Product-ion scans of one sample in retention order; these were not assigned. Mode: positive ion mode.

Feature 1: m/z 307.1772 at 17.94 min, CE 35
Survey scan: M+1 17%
m_z = [290.1541, 114.1044, 177.0806, 247.1899, 115.1571, 248.1906, 265.1964];
I = [100, 16, 13, 12, 10, 5, 5];

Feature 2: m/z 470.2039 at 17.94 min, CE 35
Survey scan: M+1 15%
m_z = [308.1824, 147.0717, 162.1822, 309.1349, 291.0293, 424.1539];
I = [100, 70, 32, 10, 8, 4];

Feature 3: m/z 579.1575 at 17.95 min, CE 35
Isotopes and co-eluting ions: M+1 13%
m_z = [542.9883, 560.9553, 525.0099, 507.1335, 355.1147, 441.0841, 465.0952, 458.9666, 421.1300, 367.3375, 422.9980, 494.9947, 489.0931, 373.1293, 277.1391, 411.2192, 379.0420, 301.1080, 481.0134, 547.2747, 477.1160];
I = [100, 68, 26, 18, 15, 10, 9, 8, 8, 6, 5, 5, 5, 3, 3, 3, 3, 3, 2, 2, 2];

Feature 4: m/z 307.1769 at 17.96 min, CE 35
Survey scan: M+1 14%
m_z = [290.1497, 114.1238, 177.1936, 247.1907, 115.1139, 248.2905, 265.2204, 157.1338];
I = [100, 14, 12, 12, 10, 6, 4, 2];

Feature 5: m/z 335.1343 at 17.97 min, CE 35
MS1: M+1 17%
m_z = [159.0896, 215.0826, 201.1535, 299.1525, 317.1451, 197.0545, 187.1460, 243.0523, 169.0619, 141.0692, 233.1408, 97.0877, 171.1128, 271.1312, 113.1012];
I = [100, 47, 32, 25, 22, 15, 12, 10, 9, 9, 9, 4, 3, 3, 2];

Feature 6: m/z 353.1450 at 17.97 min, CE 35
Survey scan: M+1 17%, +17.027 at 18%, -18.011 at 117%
m_z = [335.3524, 128.9671, 247.0002, 336.2976, 308.1190, 190.9685, 301.2849, 154.9833, 152.8791, 276.9885, 163.0681, 321.1742, 309.2612, 275.3139, 251.2185, 137.0581, 282.2762, 329.2778, 291.2372, 179.9823, 322.2469, 144.9776];
I = [100, 68, 35, 22, 16, 14, 13, 12, 10, 8, 6, 5, 5, 4, 4, 4, 4, 3, 3, 3, 2, 2];

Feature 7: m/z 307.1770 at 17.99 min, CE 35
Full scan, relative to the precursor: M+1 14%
m_z = [290.1577, 114.1255, 177.0803, 247.2115, 248.2784, 265.2302];
I = [100, 17, 15, 12, 7, 4];

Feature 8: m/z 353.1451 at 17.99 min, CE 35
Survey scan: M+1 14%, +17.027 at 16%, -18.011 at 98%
m_z = [279.2065, 208.1972, 112.1134, 336.4044, 201.1176, 308.0830, 266.1953, 309.0851, 265.2471, 335.2540, 211.0911, 321.1248, 339.3524, 307.1796, 260.8505, 314.8303, 170.0290, 296.2299, 251.0786, 149.0816, 260.1909, 238.0839, 191.0652, 215.0830, 283.1337, 153.2006];
I = [100, 32, 27, 22, 19, 17, 16, 12, 12, 11, 10, 7, 7, 6, 6, 5, 5, 5, 5, 4, 4, 4, 4, 3, 2, 2];

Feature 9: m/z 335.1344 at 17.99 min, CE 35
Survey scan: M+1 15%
m_z = [159.1137, 215.0277, 201.0695, 299.1100, 317.0867, 187.0481, 197.0805, 243.1070, 169.0876, 233.1228, 141.0201, 97.1025, 171.0907, 103.1115, 218.9665, 113.0057, 271.1666];
I = [100, 49, 35, 27, 21, 15, 13, 9, 9, 9, 8, 5, 4, 3, 3, 2, 2];

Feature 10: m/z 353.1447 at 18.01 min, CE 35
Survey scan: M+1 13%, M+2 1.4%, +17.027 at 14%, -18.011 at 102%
m_z = [279.3463, 335.1627, 208.1580, 336.2431, 317.1455, 338.3193, 309.0097, 287.2724, 200.8499, 295.9016, 327.3394, 305.2312, 291.0343, 146.8671, 321.3211, 213.0688, 325.3947, 307.3657, 266.7498, 202.9397, 269.2913, 149.1034, 278.6982];
I = [100, 47, 36, 29, 19, 13, 11, 10, 10, 9, 9, 8, 7, 7, 7, 7, 5, 4, 4, 4, 4, 3, 2];

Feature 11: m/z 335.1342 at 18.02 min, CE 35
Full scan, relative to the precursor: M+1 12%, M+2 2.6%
m_z = [159.1385, 215.0294, 201.0856, 299.0529, 317.0702, 187.1938, 197.1031, 233.1310, 169.0637, 141.0856, 243.0632, 97.0601, 171.1706, 219.0692, 113.0689];
I = [100, 48, 34, 25, 22, 14, 14, 10, 9, 9, 8, 5, 3, 3, 2];

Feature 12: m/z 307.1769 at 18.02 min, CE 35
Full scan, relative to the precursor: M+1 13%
m_z = [290.1765, 114.1306, 247.1742, 177.0901, 115.1009, 265.2565, 248.2422, 157.1996];
I = [100, 16, 12, 12, 8, 6, 5, 2];

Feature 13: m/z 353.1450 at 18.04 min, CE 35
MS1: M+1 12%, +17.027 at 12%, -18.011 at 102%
m_z = [279.1995, 343.7864, 335.3783, 336.2550, 310.8501, 262.1274, 296.6750, 295.1006, 221.1083, 308.0716, 309.3299, 236.8622, 257.2375, 260.1309, 282.9164, 326.2698, 288.9821, 121.0699, 225.1709, 293.0575];
I = [100, 35, 32, 24, 14, 10, 6, 6, 5, 5, 4, 4, 3, 3, 3, 3, 3, 3, 3, 2];

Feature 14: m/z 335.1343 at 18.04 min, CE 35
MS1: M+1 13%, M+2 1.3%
m_z = [215.0314, 201.1822, 299.0912, 317.1953, 187.1634, 197.1002, 169.0120, 233.0679, 243.0958, 141.0852, 171.1620, 219.0385, 103.1412, 131.0215, 113.1170, 204.8898, 271.0197, 179.0219, 177.1353];
I = [100, 75, 57, 53, 33, 29, 26, 22, 20, 19, 6, 5, 5, 4, 4, 4, 3, 2, 2];

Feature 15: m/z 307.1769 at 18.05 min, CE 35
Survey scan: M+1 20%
m_z = [290.1600, 114.0975, 177.1310, 247.1781, 115.0841, 248.1982, 265.1704, 157.1271, 280.0537];
I = [100, 15, 13, 11, 10, 5, 4, 3, 2];

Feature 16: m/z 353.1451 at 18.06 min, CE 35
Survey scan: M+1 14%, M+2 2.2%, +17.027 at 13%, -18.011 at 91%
m_z = [279.3346, 335.3397, 112.1358, 207.2635, 309.0785, 227.1653, 336.3681, 307.3533, 282.2998, 308.0278, 219.1421, 147.9781, 164.2055, 277.1262];
I = [100, 36, 16, 15, 5, 5, 4, 4, 4, 3, 3, 2, 2, 2];

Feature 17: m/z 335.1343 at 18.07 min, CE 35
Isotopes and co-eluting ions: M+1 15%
m_z = [159.1544, 215.0434, 201.1786, 299.1545, 317.1233, 197.1282, 187.1447, 169.0565, 243.0817, 233.0960, 141.0276, 171.1839, 103.0694, 271.1347, 219.0007];
I = [100, 47, 33, 25, 19, 13, 13, 9, 9, 8, 7, 3, 3, 2, 2];

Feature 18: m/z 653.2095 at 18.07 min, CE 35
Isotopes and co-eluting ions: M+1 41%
m_z = [609.3472, 635.2015, 607.5125, 622.2034, 586.4547, 372.0862, 617.3561, 624.6791, 483.3436, 547.0383, 535.5977, 566.9132, 431.2721, 593.4758, 292.1339, 394.7368, 429.1907, 472.7420, 443.4327, 449.1709, 559.2845, 555.3112, 477.1439, 440.4468, 491.2847, 243.0874, 581.1728, 317.1748, 475.4141, 572.0454, 313.1544, 502.6762, 452.7277, 473.5230, 403.1128, 262.3175];
I = [100, 73, 33, 32, 25, 20, 20, 15, 13, 13, 12, 11, 10, 10, 10, 9, 9, 9, 8, 8, 8, 8, 8, 7, 7, 7, 7, 7, 7, 6, 6, 6, 6, 6, 6, 6];

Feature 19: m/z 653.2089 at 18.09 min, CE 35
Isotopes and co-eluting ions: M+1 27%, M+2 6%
m_z = [609.2736, 635.1970, 473.2515, 592.4886, 469.9852, 643.7692, 472.1466, 607.3199, 572.0300, 436.7739, 538.1282, 544.5013, 412.2433, 328.8217, 413.1801, 593.6185, 521.0701, 580.3801, 219.1056, 470.8173, 567.4905, 519.4146, 311.1096, 189.0916, 385.3695, 307.3723, 626.5229, 273.9427, 645.3608, 272.9672, 615.7779, 539.3266, 280.9613];
I = [100, 26, 14, 13, 11, 10, 9, 9, 8, 7, 7, 7, 7, 6, 6, 6, 5, 5, 5, 5, 4, 4, 4, 4, 4, 4, 3, 3, 3, 3, 2, 2, 2];

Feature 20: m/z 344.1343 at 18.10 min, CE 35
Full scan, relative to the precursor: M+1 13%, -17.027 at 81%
m_z = [326.2821, 308.2906, 156.1868, 165.1516, 276.0515, 147.1164, 290.2870];
I = [100, 77, 19, 11, 9, 2, 2];

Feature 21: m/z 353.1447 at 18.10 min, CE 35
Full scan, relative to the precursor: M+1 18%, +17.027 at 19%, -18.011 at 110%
m_z = [335.2150, 129.1461, 208.1545, 207.2070, 308.1779, 343.8383, 204.1263, 277.3436, 325.1476, 271.1536, 155.1764, 221.1164, 268.9058, 311.1843, 305.1908, 249.7183, 187.1646, 321.0625, 315.2704, 251.1302, 329.8482, 306.0113, 292.8781, 317.9410, 137.0363];
I = [100, 56, 53, 25, 25, 16, 7, 6, 6, 6, 6, 5, 5, 5, 4, 4, 4, 4, 3, 3, 2, 2, 2, 2, 2];

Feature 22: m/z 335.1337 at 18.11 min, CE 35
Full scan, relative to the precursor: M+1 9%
m_z = [159.0610, 215.0535, 201.1822, 299.1185, 317.2652, 197.0435, 187.1693, 233.0238, 243.1399, 169.0505, 316.6631, 140.9761, 97.0752, 171.1520, 103.1423, 292.1394, 271.1267, 219.1412, 211.1322, 113.1030];
I = [100, 41, 32, 24, 16, 14, 12, 10, 9, 8, 7, 7, 4, 3, 3, 3, 2, 2, 2, 2];

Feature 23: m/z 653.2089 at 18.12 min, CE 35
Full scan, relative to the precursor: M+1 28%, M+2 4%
m_z = [609.3279, 472.5164, 473.3777, 521.2105, 567.2277, 630.0331, 592.4755, 635.0757, 489.0928, 607.3077, 617.3089, 544.4313, 628.9388, 487.2690, 506.2186, 477.1989];
I = [100, 22, 12, 11, 9, 5, 5, 4, 4, 4, 4, 3, 3, 3, 2, 2];

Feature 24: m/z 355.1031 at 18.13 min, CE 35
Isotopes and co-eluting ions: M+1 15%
m_z = [163.0652, 145.0803];
I = [100, 3];

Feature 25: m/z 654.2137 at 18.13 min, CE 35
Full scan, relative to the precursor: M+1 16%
m_z = [610.3111, 608.2625, 473.2556, 635.6699, 545.6735, 638.6042, 492.3197, 442.3182, 636.4000, 522.2545, 443.2802, 490.1683, 471.1053, 474.2750, 496.4093, 355.0624, 436.3775, 568.0661, 472.3314, 525.3427, 504.0685, 580.2199, 412.0900, 622.2018, 595.2478, 414.3388, 371.2906, 609.0925, 282.1679, 309.9268, 592.2499, 639.6451, 564.1790, 195.0851, 327.1528, 637.2819];
I = [100, 18, 18, 12, 11, 10, 9, 8, 8, 8, 7, 7, 6, 6, 6, 6, 5, 5, 5, 4, 4, 4, 4, 4, 3, 3, 3, 3, 3, 3, 3, 2, 2, 2, 2, 2];

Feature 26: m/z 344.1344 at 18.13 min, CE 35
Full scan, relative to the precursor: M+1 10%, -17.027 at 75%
m_z = [326.2630, 308.2471, 156.1966, 276.1101, 327.3705, 147.1101, 229.2044, 227.0700, 232.8250, 273.2693];
I = [100, 82, 18, 9, 4, 3, 3, 3, 2, 2];

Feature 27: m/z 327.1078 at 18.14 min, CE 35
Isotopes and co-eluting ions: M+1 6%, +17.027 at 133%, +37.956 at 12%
m_z = [250.9257, 284.2559, 309.2068, 165.1752, 283.1577, 214.9942, 310.2594, 311.1637, 233.1102, 229.0240, 174.8719, 318.0833, 270.2125, 227.7857, 265.0361, 240.1021, 253.2041, 143.0944, 262.2396, 232.2130, 186.2369, 152.0592, 221.1854, 241.2221, 271.1830, 177.0244, 292.7874, 235.2113, 169.0980, 227.1138, 207.1757, 153.1805];
I = [100, 39, 37, 19, 14, 9, 9, 8, 8, 6, 6, 6, 6, 5, 5, 4, 4, 4, 4, 4, 4, 4, 3, 3, 3, 3, 3, 3, 2, 2, 2, 2];

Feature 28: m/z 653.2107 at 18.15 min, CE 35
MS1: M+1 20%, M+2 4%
m_z = [609.2338, 473.3771, 472.4154, 567.2316, 521.2028, 634.5856, 413.3832, 635.2919, 412.3785, 549.0532, 477.1912, 607.3521, 593.3410, 592.5278, 455.3250];
I = [100, 13, 13, 8, 7, 6, 4, 3, 3, 3, 3, 3, 2, 2, 2];

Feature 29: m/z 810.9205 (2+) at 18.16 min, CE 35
m_z = [736.5224, 680.0389, 1164.5259, 788.0829, 666.0934, 737.3707, 1165.5044, 723.0832, 722.3325, 1065.3586, 793.0581, 1221.4696, 680.8705, 1222.5891, 793.7748, 727.6438, 994.4017, 1066.2754, 1166.3905, 801.7766, 308.3228, 671.0846];
I = [100, 48, 19, 19, 13, 12, 8, 8, 7, 7, 7, 6, 5, 4, 4, 4, 3, 3, 3, 2, 2, 2];

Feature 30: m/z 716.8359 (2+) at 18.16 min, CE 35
m_z = [817.1245, 816.5001, 832.3682, 650.7148, 690.0286, 553.3500, 676.3480, 885.3240, 440.3285, 951.7101, 792.5620, 667.1215, 664.7364, 503.4670, 934.3006, 952.7710, 860.9297, 1241.3208, 529.2095, 1125.1456, 698.8870, 640.6794, 673.3096, 1328.3485, 526.4679, 699.8228, 1000.2521, 958.2065, 555.2404, 397.1395, 858.8501, 698.0746, 847.6307, 384.3140, 551.3226, 678.2104];
I = [100, 77, 53, 42, 41, 40, 40, 39, 33, 33, 33, 29, 28, 26, 24, 23, 22, 21, 20, 20, 18, 17, 16, 16, 16, 15, 14, 14, 14, 13, 11, 11, 10, 10, 10, 9];

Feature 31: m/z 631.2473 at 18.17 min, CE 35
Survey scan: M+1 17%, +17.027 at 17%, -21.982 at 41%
m_z = [455.2393, 615.6840, 613.6694, 613.0108, 339.2171, 595.1270, 469.0247, 522.1920, 533.2288, 570.9550, 589.6140, 617.4160, 520.0681, 439.0806, 307.1252, 549.2589, 314.1612, 541.9263, 512.3554, 377.1062, 536.7986, 498.1955, 603.3214, 606.6225, 526.6828, 567.4766, 618.8327, 371.1115, 218.7951, 325.0908, 587.2022, 343.0396, 568.2160, 581.1064, 450.9950, 336.3352];
I = [100, 94, 72, 67, 60, 57, 47, 47, 46, 43, 43, 39, 36, 34, 34, 32, 32, 31, 31, 27, 26, 24, 24, 24, 24, 23, 22, 21, 20, 18, 17, 17, 17, 17, 15, 14];

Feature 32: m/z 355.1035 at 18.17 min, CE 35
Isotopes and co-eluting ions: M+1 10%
m_z = [163.0760, 145.0421, 281.2560];
I = [100, 4, 2];

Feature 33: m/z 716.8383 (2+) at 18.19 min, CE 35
m_z = [816.9679, 653.9000, 922.2507, 673.3186, 1009.1271, 698.8704, 990.0801, 812.0134, 742.4319, 596.6270, 553.4844, 814.3528, 600.8252, 635.5944, 669.4886, 704.6829, 427.1146, 330.1808, 1203.8984, 1042.4294, 627.3798, 838.5802, 818.2455, 886.9316, 659.3726, 424.5144, 567.2202, 595.1829, 502.2475, 488.4001, 317.0734, 607.4191, 439.9229, 626.5969, 631.0687, 439.2356];
I = [100, 76, 47, 45, 42, 40, 37, 28, 26, 24, 23, 23, 19, 19, 17, 16, 15, 14, 13, 12, 12, 12, 11, 11, 10, 10, 9, 9, 8, 8, 7, 7, 7, 7, 6, 6];

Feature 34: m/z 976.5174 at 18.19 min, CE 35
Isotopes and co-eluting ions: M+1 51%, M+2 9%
m_z = [634.4061, 616.3730, 574.4053, 652.3488, 916.3420];
I = [100, 16, 8, 2, 2];

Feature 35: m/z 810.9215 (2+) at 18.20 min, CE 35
m_z = [736.3260, 736.9681, 680.0440, 1164.5251, 788.0695, 666.0716, 1165.5107, 793.1115, 1221.4993, 722.9702, 1065.4135, 722.3574, 680.9051, 994.3891, 728.0745, 793.7801, 1066.4487, 1222.4468, 788.9725, 801.6380, 308.2426, 727.3997, 671.2881, 780.3510, 1166.6381, 538.3071, 1223.5529, 995.4346, 1358.6768, 713.6783, 626.2532, 456.1812, 681.9754, 1136.5742];
I = [100, 100, 84, 34, 29, 28, 18, 15, 13, 12, 12, 11, 10, 9, 9, 9, 9, 8, 5, 5, 5, 5, 4, 4, 3, 3, 3, 3, 3, 3, 2, 2, 2, 2];

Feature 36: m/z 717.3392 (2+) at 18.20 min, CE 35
m_z = [816.9938, 699.1396, 490.2277, 669.1186, 1010.4361, 993.2596, 1009.4787, 860.7693, 1112.8771, 974.5156, 779.2490, 890.0147, 705.4839, 821.2839, 686.7292, 488.0645, 864.3348, 846.0744, 554.0915, 653.9117, 626.0114, 460.4406, 681.3755, 674.3708, 858.6780, 673.3719, 1018.5325, 1108.9219, 897.6677, 1051.1014, 398.3955, 526.1844, 536.9662, 565.6838, 646.1556, 798.6747];
I = [100, 99, 88, 64, 41, 39, 36, 34, 33, 28, 28, 27, 27, 26, 26, 25, 24, 24, 23, 22, 22, 21, 21, 21, 19, 19, 17, 17, 17, 16, 16, 16, 16, 14, 13, 12];

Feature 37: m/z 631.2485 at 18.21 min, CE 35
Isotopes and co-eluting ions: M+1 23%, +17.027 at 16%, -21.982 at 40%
m_z = [455.1642, 613.2746, 439.5284, 567.4739, 619.6651, 526.6384, 390.8632, 389.3585, 568.6009, 538.7283, 549.7961, 594.8349, 369.1759, 565.9133, 556.4681, 248.0890, 569.7231, 578.3713, 385.2883, 499.2281, 455.8990, 450.4123, 445.4206, 384.3470, 535.8232, 409.3165, 421.2562, 589.4280, 431.1070, 451.0790, 381.2067, 474.8431, 330.3475, 470.4041, 336.2198, 411.1066];
I = [100, 71, 54, 40, 38, 24, 23, 22, 20, 20, 19, 18, 17, 17, 17, 17, 16, 16, 14, 13, 13, 13, 13, 13, 12, 12, 10, 10, 10, 10, 10, 10, 9, 9, 9, 8];

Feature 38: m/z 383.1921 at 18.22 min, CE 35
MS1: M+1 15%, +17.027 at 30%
m_z = [315.0590, 314.0126, 374.2251, 365.2481, 336.9759, 351.2189, 209.1551, 352.3177, 293.0057, 360.9352, 318.8494, 302.0941, 165.0406, 251.9349, 347.3089, 338.3871, 145.0902, 332.2309, 350.1700];
I = [100, 36, 24, 16, 8, 7, 6, 6, 6, 5, 4, 4, 3, 3, 2, 2, 2, 2, 2];

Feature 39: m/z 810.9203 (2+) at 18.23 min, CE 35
m_z = [736.9852, 736.2791, 679.8189, 680.4756, 788.0641, 1164.4701, 722.6656, 1165.5458, 793.2166, 1065.4287, 1221.5317, 665.8273, 994.4267, 666.5327, 1066.4543, 727.6775, 1222.5430, 538.2033, 308.2581, 728.6245, 788.9618, 995.4274, 626.2497, 1166.5532, 794.0463, 611.9262, 801.5283, 555.3752, 609.5323, 1136.5269, 456.2883, 421.3708];
I = [100, 97, 52, 49, 35, 31, 23, 19, 17, 13, 12, 11, 10, 9, 8, 7, 6, 5, 4, 4, 4, 4, 4, 4, 3, 3, 3, 3, 2, 2, 2, 2];

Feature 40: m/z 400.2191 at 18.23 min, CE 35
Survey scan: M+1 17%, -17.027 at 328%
m_z = [295.0046, 250.8718, 259.0406, 162.8925, 294.3345, 276.8703, 241.0104, 145.0496, 216.7725, 220.9590, 324.3493, 127.0979, 328.6905, 268.0778];
I = [100, 60, 48, 19, 14, 14, 9, 7, 7, 6, 3, 3, 3, 2];

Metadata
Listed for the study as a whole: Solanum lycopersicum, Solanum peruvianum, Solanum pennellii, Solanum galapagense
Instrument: LTQ-FT (Thermo Fisher Scientific)
Sample: organism: Solanum galapagense; cultivar: LA1408; tissue: fruit
Title: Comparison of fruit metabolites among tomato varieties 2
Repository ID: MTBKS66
